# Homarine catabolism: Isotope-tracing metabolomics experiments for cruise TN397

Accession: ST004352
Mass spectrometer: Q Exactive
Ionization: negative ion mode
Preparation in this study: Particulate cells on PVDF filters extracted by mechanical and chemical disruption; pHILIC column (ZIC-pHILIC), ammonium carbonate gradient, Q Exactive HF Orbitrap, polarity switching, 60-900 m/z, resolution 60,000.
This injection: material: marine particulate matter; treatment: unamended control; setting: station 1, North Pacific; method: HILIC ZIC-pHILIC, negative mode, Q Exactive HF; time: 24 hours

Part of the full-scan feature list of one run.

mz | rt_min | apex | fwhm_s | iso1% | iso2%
133.0398 | 22.49 | 8.1e4 | 10 | - | -
61.0270 | 22.49 | 8.0e4 | 12 | - | -
177.0777 | 22.49 | 6.6e4 | 22 | - | -
139.0504 | 22.49 | 6.3e4 | 31 | - | -
92.0324 | 22.49 | 4.2e4 | 18 | - | -
122.0348 | 22.52 | 2.7e5 | 5 | - | -
119.0241 | 22.52 | 7.9e4 | 16 | - | -
73.0157 | 22.52 | 6.7e4 | 28 | - | -
76.0028 | 22.52 | 5.7e4 | 19 | - | -
135.0302 | 22.52 | 4.9e4 | 14 | - | -
193.0728 | 22.52 | 4.6e4 | 14 | - | -
202.0731 | 22.52 | 4.2e4 | 12 | - | -
112.9845 | 22.55 | 4.9e4 | 69 | - | -
61.0087 | 22.57 | 1.2e5 | 9 | - | -
104.0243 | 22.60 | 5.1e4 | 15 | - | -
263.9120 | 22.60 | 4.2e4 | 27 | - | -
61.1153 | 22.62 | 1.9e5 | 13 | - | -
61.0015 | 22.65 | 2.1e5 | 6 | - | -
148.0508 | 22.66 | 3.9e5 | 4 | - | -
136.0507 | 22.66 | 3.6e5 | 21 | - | -
122.0349 | 22.66 | 3.5e5 | 7 | - | -
82.0287 | 22.66 | 3.5e5 | 20 | - | -
95.0239 | 22.66 | 3.3e5 | 18 | - | -
145.0511 | 22.66 | 3.3e5 | 4 | - | -
134.0350 | 22.66 | 2.9e5 | 8 | - | -
110.0349 | 22.66 | 2.8e5 | 4 | - | -
120.0557 | 22.66 | 2.8e5 | 5 | - | -
107.0240 | 22.66 | 2.8e5 | 5 | - | -
66.0085 | 22.66 | 2.8e5 | 4 | - | -
163.0617 | 22.66 | 2.7e5 | 4 | - | -
131.0354 | 22.66 | 2.5e5 | 4 | - | -
93.0083 | 22.66 | 2.5e5 | 4 | - | -
121.0509 | 22.66 | 2.3e5 | 5 | - | -
108.0192 | 22.66 | 2.2e5 | 4 | - | -
90.0087 | 22.66 | 2.2e5 | 5 | - | -
130.0401 | 22.66 | 2.2e5 | 4 | - | -
124.0506 | 22.66 | 2.1e5 | 7 | - | -
133.0509 | 22.66 | 2.1e5 | 4 | - | -
150.0665 | 22.66 | 2.0e5 | 5 | - | -
121.0398 | 22.66 | 2.0e5 | 4 | - | -
159.0669 | 22.66 | 1.8e5 | 5 | - | -
125.0346 | 22.66 | 1.6e5 | 8 | - | -
175.0619 | 22.66 | 1.6e5 | 4 | - | -
111.0189 | 22.66 | 1.4e5 | 7 | - | -
162.0666 | 22.66 | 1.3e5 | 6 | - | -
149.0460 | 22.66 | 1.3e5 | 5 | - | -
137.0347 | 22.66 | 1.2e5 | 4 | - | -
84.0192 | 22.66 | 1.1e5 | 7 | - | -
94.0287 | 22.66 | 1.1e5 | 30 | - | -
138.0664 | 22.66 | 1.1e5 | 6 | - | -
119.0241 | 22.66 | 1.0e5 | 4 | - | -
96.0080 | 22.66 | 1.0e5 | 14 | - | -
116.0244 | 22.66 | 1.0e5 | 7 | - | -
161.0461 | 22.66 | 9.7e4 | 7 | - | -
144.0558 | 22.66 | 8.7e4 | 5 | - | -
67.0289 | 22.66 | 8.4e4 | 30 | - | -
138.0300 | 22.66 | 8.3e4 | 6 | - | -
98.0349 | 22.66 | 7.9e4 | 13 | - | -
146.0351 | 22.66 | 7.6e4 | 22 | - | -
186.0780 | 22.66 | 7.2e4 | 5 | - | -
164.0458 | 22.66 | 6.8e4 | 26 | - | -
187.0620 | 22.66 | 6.7e4 | 12 | - | -
108.0557 | 22.66 | 6.3e4 | 21 | - | -
120.0193 | 22.66 | 6.1e4 | 25 | - | -
137.0459 | 22.66 | 6.0e4 | 16 | - | -
174.0667 | 22.66 | 6.0e4 | 19 | - | -
134.0714 | 22.66 | 5.6e4 | 19 | - | -
150.0301 | 22.66 | 5.4e4 | 22 | - | -
126.0299 | 22.66 | 4.6e4 | 13 | - | -
178.0616 | 22.66 | 4.3e4 | 14 | - | -
115.0138 | 22.66 | 4.1e4 | 21 | - | -
116.0343 | 22.66 | 4.0e4 | 6 | - | -
135.0667 | 22.66 | 4.0e4 | 22 | - | -
61.0268 | 22.68 | 6.8e4 | 18 | - | -
215.0097 | 22.71 | 4.6e4 | 6 | - | -
109.9409 | 22.71 | 4.0e4 | 13 | - | -
61.0087 | 22.72 | 1.2e5 | 15 | - | -
61.0274 | 22.72 | 7.9e4 | 11 | - | -
158.0158 | 22.79 | 5.7e4 | 26 | - | -
89.0134 | 22.79 | 4.8e4 | 4 | - | -
61.1153 | 22.82 | 2.1e5 | 11 | - | -
61.0359 | 22.86 | 7.4e4 | 10 | - | -
122.0349 | 22.91 | 1.5e5 | 6 | - | -
61.0012 | 22.97 | 2.7e5 | 7 | - | -
61.0088 | 23.04 | 1.0e5 | 13 | - | -
263.9120 | 23.05 | 4.7e4 | 8 | - | -
84.0273 | 23.07 | 4.3e4 | 7 | - | -
61.1152 | 23.08 | 1.9e5 | 11 | - | -
122.0349 | 23.08 | 1.8e5 | 11 | - | -
61.0011 | 23.10 | 3.1e5 | 5 | - | -
61.0086 | 23.15 | 9.9e4 | 7 | - | -
68.0243 | 23.16 | 4.6e4 | 10 | - | -
122.0348 | 23.18 | 2.1e5 | 4 | - | -
89.0232 | 23.21 | 1.6e5 | 188 | - | -
61.0270 | 23.21 | 9.5e4 | 9 | - | -
263.9121 | 23.21 | 4.4e4 | 9 | - | -
117.0033 | 23.24 | 5.3e4 | 9 | - | -
94.9632 | 23.27 | 9.9e4 | 54 | - | -
208.9496 | 23.27 | 7.8e4 | 47 | - | -
61.0012 | 23.32 | 2.8e5 | 8 | - | -
61.0088 | 23.32 | 1.1e5 | 11 | - | -
112.9982 | 23.32 | 1.1e5 | 64 | - | -
153.0297 | 23.32 | 4.1e4 | 7 | - | -
214.0806 | 23.33 | 8.3e4 | 36 | - | -
61.1153 | 23.35 | 1.9e5 | 22 | - | -
133.0509 | 23.38 | 1.3e5 | 6 | - | -
84.0272 | 23.40 | 5.9e4 | 9 | - | -
61.0174 | 23.41 | 4.0e5 | 13 | - | -
61.0271 | 23.41 | 7.1e4 | 15 | - | -
117.9277 | 23.41 | 4.8e4 | 20 | - | -
173.0826 | 23.41 | 4.0e4 | 4 | - | -
271.9008 | 23.43 | 4.4e4 | 10 | - | -
191.9751 | 23.44 | 8.5e4 | 154 | - | -
272.9243 | 23.44 | 4.4e4 | 14 | - | -
211.9117 | 23.49 | 4.4e4 | 13 | - | -
151.0392 | 23.51 | 4.1e4 | 22 | - | -
61.0087 | 23.54 | 1.2e5 | 14 | - | -
61.0270 | 23.54 | 7.2e4 | 4 | - | -
117.0547 | 23.54 | 4.3e4 | 24 | - | -
172.0622 | 23.57 | 4.5e4 | 15 | - | -
61.0359 | 23.59 | 1.1e5 | 36 | - | -
146.0351 | 23.59 | 9.9e4 | 16 | - | -
174.9405 | 23.59 | 5.1e4 | 52 | - | -
93.0196 | 23.59 | 4.5e4 | 6 | - | -
120.9713 | 23.59 | 4.3e4 | 8 | - | -
173.0826 | 23.59 | 4.1e4 | 6 | - | -
114.0186 | 23.60 | 2.0e5 | 25 | - | -
152.0457 | 23.60 | 1.9e5 | 13 | - | -
61.0431 | 23.60 | 4.1e4 | 16 | - | -
122.0238 | 23.62 | 4.9e4 | 21 | - | -
138.9135 | 23.65 | 4.8e4 | 30 | - | -
119.0605 | 23.65 | 4.5e4 | 24 | - | -
203.0570 | 23.66 | 4.5e4 | 22 | - | -
90.0086 | 23.68 | 1.8e5 | 14 | - | -
61.1153 | 23.71 | 2.1e5 | 9 | - | -
214.0807 | 23.71 | 8.5e4 | 19 | - | -
157.0113 | 23.71 | 6.8e4 | 113 | - | -
190.9182 | 23.71 | 5.5e4 | 14 | - | -
142.0402 | 23.71 | 4.9e4 | 6 | - | -
101.0597 | 23.73 | 3.3e5 | 314 | - | -
216.0889 | 23.73 | 5.4e4 | 91 | - | -
207.0884 | 23.73 | 5.1e4 | 9 | - | -
110.0368 | 23.73 | 4.4e4 | 9 | - | -
207.0525 | 23.73 | 4.2e4 | 6 | - | -
121.0397 | 23.74 | 3.9e5 | 25 | - | -
145.0511 | 23.74 | 3.7e5 | 34 | - | -
121.0509 | 23.74 | 2.1e5 | 24 | - | -
228.0889 | 23.74 | 4.3e4 | 7 | - | -
127.0391 | 23.74 | 4.2e4 | 51 | - | -
81.0446 | 23.76 | 3.3e5 | 27 | - | -
94.9919 | 23.76 | 2.8e5 | 67 | - | -
146.0351 | 23.76 | 1.7e5 | 12 | - | -
165.0774 | 23.76 | 6.3e4 | 10 | - | -
160.0620 | 23.76 | 5.1e4 | 26 | - | -
93.0196 | 23.77 | 4.1e4 | 8 | - | -
61.0269 | 23.79 | 7.5e4 | 19 | - | -
217.0728 | 23.79 | 4.5e4 | 15 | - | -
227.0576 | 23.79 | 4.2e4 | 16 | - | -
115.0026 | 23.79 | 4.0e4 | 15 | - | -
61.0087 | 23.82 | 1.2e5 | 21 | - | -
61.0368 | 23.82 | 7.2e4 | 23 | - | -
94.0368 | 23.82 | 4.2e4 | 21 | - | -
189.0414 | 23.86 | 4.9e4 | 22 | - | -
117.0448 | 23.88 | 5.9e4 | 21 | - | -
125.0710 | 23.88 | 5.2e4 | 23 | - | -
109.0145 | 23.88 | 4.2e4 | 10 | - | -
61.0175 | 23.90 | 3.7e5 | 9 | - | -
100.0393 | 23.90 | 1.5e5 | 32 | - | -
112.9845 | 23.90 | 7.5e4 | 53 | - | -
153.0410 | 23.90 | 4.1e4 | 10 | - | -
111.9879 | 23.90 | 4.1e4 | 12 | - | -
142.0401 | 23.91 | 4.1e4 | 7 | - | -
141.0660 | 23.93 | 7.2e4 | 77 | - | -
135.0667 | 23.94 | 5.1e4 | 32 | - | -
91.0306 | 23.94 | 5.1e4 | 9 | - | -
83.0001 | 23.94 | 5.1e4 | 8 | - | -
185.0463 | 23.94 | 4.4e4 | 14 | - | -
106.0159 | 23.97 | 6.2e4 | 12 | - | -
232.0838 | 23.97 | 4.2e4 | 19 | - | -
198.0781 | 23.99 | 4.4e4 | 20 | - | -
117.0546 | 23.99 | 4.4e4 | 21 | - | -
61.0270 | 24.00 | 9.5e4 | 23 | - | -
120.9713 | 24.00 | 5.6e4 | 44 | - | -
199.1700 | 24.00 | 4.1e4 | 7 | - | -
138.9135 | 24.02 | 5.1e4 | 19 | - | -
103.0025 | 24.02 | 4.9e4 | 8 | - | -
61.0018 | 24.03 | 2.5e5 | 10 | - | -
172.0622 | 24.03 | 6.3e4 | 54 | - | -
176.0572 | 24.03 | 5.5e4 | 42 | - | -
61.0430 | 24.03 | 5.2e4 | 16 | - | -
199.0621 | 24.03 | 5.0e4 | 10 | - | -
96.0273 | 24.03 | 4.8e4 | 31 | - | -
119.0604 | 24.03 | 4.2e4 | 10 | - | -
139.0616 | 24.03 | 4.0e4 | 10 | - | -
61.1152 | 24.05 | 1.9e5 | 10 | - | -
186.0779 | 24.05 | 5.5e4 | 74 | - | -
117.0448 | 24.07 | 5.4e4 | 20 | - | -
149.9618 | 24.08 | 8.1e4 | 79 | - | -
117.0199 | 24.08 | 4.8e4 | 6 | - | -
61.9981 | 24.10 | 1.1e5 | 21 | - | -
61.0045 | 24.10 | 8.1e4 | 21 | - | -
117.0032 | 24.10 | 5.6e4 | 32 | - | -
92.0494 | 24.11 | 1.7e5 | 186 | - | -
166.0252 | 24.11 | 6.0e4 | 7 | - | -
165.0298 | 24.11 | 5.1e4 | 17 | - | -
115.0390 | 24.13 | 3.3e5 | 89 | - | -
121.0285 | 24.13 | 3.0e5 | 15 | - | -
61.0087 | 24.13 | 1.5e5 | 11 | - | -
127.0390 | 24.13 | 5.5e4 | 33 | - | -
111.9879 | 24.13 | 4.4e4 | 28 | - | -
129.0911 | 24.14 | 2.2e5 | 166 | - | -
131.0453 | 24.14 | 4.5e4 | 4 | - | -
61.0359 | 24.16 | 9.9e4 | 36 | - | -
68.0242 | 24.16 | 4.9e4 | 11 | - | -
181.0725 | 24.19 | 5.7e4 | 33 | - | -
190.9181 | 24.21 | 5.4e4 | 28 | - | -
80.0242 | 24.21 | 5.2e4 | 21 | - | -
114.0298 | 24.21 | 4.3e4 | 8 | - | -
114.0550 | 24.21 | 4.2e4 | 9 | - | -
89.0133 | 24.22 | 1.5e5 | 71 | - | -
84.0443 | 24.22 | 4.6e4 | 6 | - | -
148.0144 | 24.24 | 4.6e4 | 27 | - | -
100.9981 | 24.25 | 5.4e4 | 31 | - | -
117.0546 | 24.25 | 4.5e4 | 11 | - | -
199.1699 | 24.25 | 4.1e4 | 8 | - | -
123.0301 | 24.27 | 7.7e4 | 41 | - | -
83.0320 | 24.27 | 5.4e4 | 47 | - | -
112.0268 | 24.27 | 4.3e4 | 12 | - | -
115.0026 | 24.27 | 4.2e4 | 12 | - | -
97.0284 | 24.27 | 4.2e4 | 18 | - | -
135.0190 | 24.28 | 1.6e5 | 31 | - | -
195.0520 | 24.28 | 5.9e4 | 10 | - | -
192.0774 | 24.28 | 5.4e4 | 16 | - | -
173.0825 | 24.28 | 5.1e4 | 27 | - | -
99.0440 | 24.28 | 5.1e4 | 20 | - | -
207.0521 | 24.28 | 4.9e4 | 13 | - | -
84.0206 | 24.28 | 4.7e4 | 11 | - | -
128.0092 | 24.31 | 4.9e4 | 8 | - | -
189.0413 | 24.31 | 4.8e4 | 8 | - | -
138.0380 | 24.33 | 4.5e4 | 9 | - | -
116.0342 | 24.35 | 1.4e5 | 8 | - | -
96.0556 | 24.35 | 1.2e5 | 86 | - | -
103.0026 | 24.35 | 5.5e4 | 15 | - | -
82.0161 | 24.35 | 4.2e4 | 4 | - | -
104.0342 | 24.36 | 4.6e4 | 11 | - | -
122.0237 | 24.38 | 1.0e5 | 39 | - | -
109.0145 | 24.38 | 5.6e4 | 50 | - | -
114.0298 | 24.38 | 5.5e4 | 33 | - | -
123.0554 | 24.41 | 3.3e5 | 67 | - | -
108.0386 | 24.41 | 5.1e4 | 17 | - | -
101.0345 | 24.42 | 2.3e5 | 55 | - | -
131.0354 | 24.42 | 2.3e5 | 86 | - | -
84.0272 | 24.42 | 1.8e5 | 76 | - | -
116.0243 | 24.42 | 1.8e5 | 56 | - | -
61.9981 | 24.42 | 1.3e5 | 11 | - | -
172.0510 | 24.42 | 5.6e4 | 32 | - | -
142.0613 | 24.42 | 5.3e4 | 22 | - | -
192.0409 | 24.42 | 5.2e4 | 14 | - | -
168.0771 | 24.44 | 6.4e4 | 45 | - | -
131.9905 | 24.44 | 6.1e4 | 48 | - | -
195.0519 | 24.44 | 5.4e4 | 8 | - | -
125.0710 | 24.44 | 4.9e4 | 18 | - | -
61.0088 | 24.46 | 1.5e5 | 18 | - | -
143.0705 | 24.46 | 6.8e4 | 46 | - | -
219.0884 | 24.46 | 4.7e4 | 9 | - | -
165.0661 | 24.46 | 4.4e4 | 7 | - | -
184.0722 | 24.46 | 4.4e4 | 8 | - | -
188.9539 | 24.46 | 4.1e4 | 6 | - | -
61.0012 | 24.47 | 4.0e5 | 10 | - | -
117.0295 | 24.47 | 5.4e4 | 24 | - | -
228.0697 | 24.49 | 5.7e4 | 51 | - | -
142.0249 | 24.49 | 5.4e4 | 27 | - | -
198.0226 | 24.49 | 5.3e4 | 35 | - | -
97.0284 | 24.50 | 4.1e4 | 8 | - | -
94.0035 | 24.52 | 2.0e5 | 51 | - | -
208.9496 | 24.52 | 7.3e4 | 12 | - | -
99.9879 | 24.52 | 4.9e4 | 11 | - | -
111.0553 | 24.53 | 4.0e5 | 80 | - | -
96.9590 | 24.53 | 2.9e5 | 4 | - | -
121.0509 | 24.53 | 2.7e5 | 67 | - | -
88.0029 | 24.53 | 2.4e5 | 73 | - | -
87.0188 | 24.53 | 2.3e5 | 80 | - | -
61.1150 | 24.53 | 2.1e5 | 5 | - | -
61.0087 | 24.53 | 1.3e5 | 20 | - | -
165.0409 | 24.53 | 1.3e5 | 52 | - | -
124.0142 | 24.53 | 1.0e5 | 63 | - | -
214.0810 | 24.53 | 6.8e4 | 23 | - | -
166.0252 | 24.53 | 6.7e4 | 26 | - | -
112.0222 | 24.53 | 6.2e4 | 12 | - | -
122.0431 | 24.53 | 5.8e4 | 13 | - | -
153.0410 | 24.53 | 5.0e4 | 8 | - | -
157.0247 | 24.53 | 4.8e4 | 27 | - | -
207.0521 | 24.53 | 4.5e4 | 26 | - | -
100.0393 | 24.56 | 2.6e5 | 62 | - | -
95.0603 | 24.56 | 5.3e4 | 44 | - | -
206.0680 | 24.56 | 5.1e4 | 6 | - | -
117.0448 | 24.56 | 5.0e4 | 27 | - | -
110.0237 | 24.58 | 2.7e5 | 68 | - | -
119.0352 | 24.58 | 6.7e4 | 6 | - | -
188.0573 | 24.58 | 6.3e4 | 83 | - | -
84.0443 | 24.58 | 4.8e4 | 13 | - | -
188.0461 | 24.58 | 4.5e4 | 6 | - | -
111.0382 | 24.58 | 4.1e4 | 8 | - | -
189.0413 | 24.59 | 5.6e4 | 31 | - | -
169.0248 | 24.59 | 4.2e4 | 12 | - | -
121.0285 | 24.61 | 3.6e5 | 37 | - | -
128.0455 | 24.61 | 8.6e4 | 44 | - | -
165.0299 | 24.61 | 6.6e4 | 21 | - | -
169.0612 | 24.61 | 5.3e4 | 20 | - | -
100.0222 | 24.61 | 4.1e4 | 10 | - | -
77.0133 | 24.61 | 4.0e4 | 32 | - | -
96.0192 | 24.62 | 1.1e5 | 58 | - | -
100.9981 | 24.62 | 5.6e4 | 20 | - | -
226.8746 | 24.62 | 4.1e4 | 18 | - | -
118.0400 | 24.64 | 2.8e5 | 80 | - | -
207.0884 | 24.64 | 4.9e4 | 17 | - | -
61.0174 | 24.66 | 2.7e5 | 22 | - | -
109.0032 | 24.66 | 1.0e5 | 32 | - | -
61.1152 | 24.67 | 1.8e5 | 18 | - | -
159.0403 | 24.67 | 5.3e4 | 14 | - | -
132.0293 | 24.67 | 4.1e4 | 19 | - | -
84.0207 | 24.69 | 4.7e4 | 22 | - | -
80.0004 | 24.72 | 5.8e4 | 13 | - | -
200.0574 | 24.72 | 5.5e4 | 21 | - | -
172.0622 | 24.72 | 5.1e4 | 19 | - | -
129.0296 | 24.73 | 2.6e5 | 59 | - | -
102.0185 | 24.73 | 2.1e5 | 57 | - | -
117.0296 | 24.73 | 6.0e4 | 18 | - | -
138.9135 | 24.73 | 5.7e4 | 26 | - | -
145.0511 | 24.75 | 3.8e5 | 61 | - | -
123.0554 | 24.75 | 3.7e5 | 19 | - | -
123.0190 | 24.75 | 3.7e5 | 68 | - | -
94.0287 | 24.75 | 3.6e5 | 76 | - | -
120.0557 | 24.75 | 3.4e5 | 89 | - | -
67.0289 | 24.75 | 2.3e5 | 80 | - | -
153.0297 | 24.75 | 1.6e5 | 67 | - | -
139.0140 | 24.75 | 1.3e5 | 40 | - | -
119.0353 | 24.75 | 5.9e4 | 13 | - | -
104.0342 | 24.75 | 5.1e4 | 20 | - | -
112.0393 | 24.76 | 2.0e5 | 71 | - | -
128.0343 | 24.76 | 1.7e5 | 60 | - | -
85.0396 | 24.76 | 1.5e5 | 51 | - | -
130.0136 | 24.76 | 7.2e4 | 41 | - | -
80.0130 | 24.76 | 6.0e4 | 30 | - | -
68.0242 | 24.76 | 5.6e4 | 10 | - | -
126.0662 | 24.76 | 5.4e4 | 16 | - | -
127.0391 | 24.76 | 5.4e4 | 8 | - | -
108.0386 | 24.78 | 4.2e4 | 19 | - | -
93.0447 | 24.79 | 6.1e4 | 72 | - | -
96.9763 | 24.79 | 4.1e4 | 9 | - | -
120.0274 | 24.81 | 5.0e4 | 18 | - | -
114.0379 | 24.81 | 4.6e4 | 11 | - | -
208.9498 | 24.83 | 4.3e4 | 12 | - | -
91.0209 | 24.84 | 3.0e5 | 9 | - | -
190.9182 | 24.84 | 4.7e4 | 14 | - | -
115.0138 | 24.86 | 1.6e5 | 63 | - | -
61.0360 | 24.87 | 1.0e5 | 21 | - | -
85.0032 | 24.89 | 3.7e5 | 61 | - | -
144.9746 | 24.89 | 5.7e4 | 11 | - | -
117.0182 | 24.90 | 1.4e5 | 19 | - | -
84.0079 | 24.92 | 3.5e5 | 79 | - | -
69.0163 | 24.92 | 1.3e5 | 59 | - | -
195.0521 | 24.92 | 4.9e4 | 19 | - | -
150.0664 | 24.93 | 3.4e5 | 85 | - | -
97.0032 | 24.93 | 1.7e5 | 70 | - | -
61.9982 | 24.93 | 7.6e4 | 6 | - | -
72.0079 | 24.95 | 3.7e5 | 68 | - | -
126.0299 | 24.95 | 2.6e5 | 72 | - | -
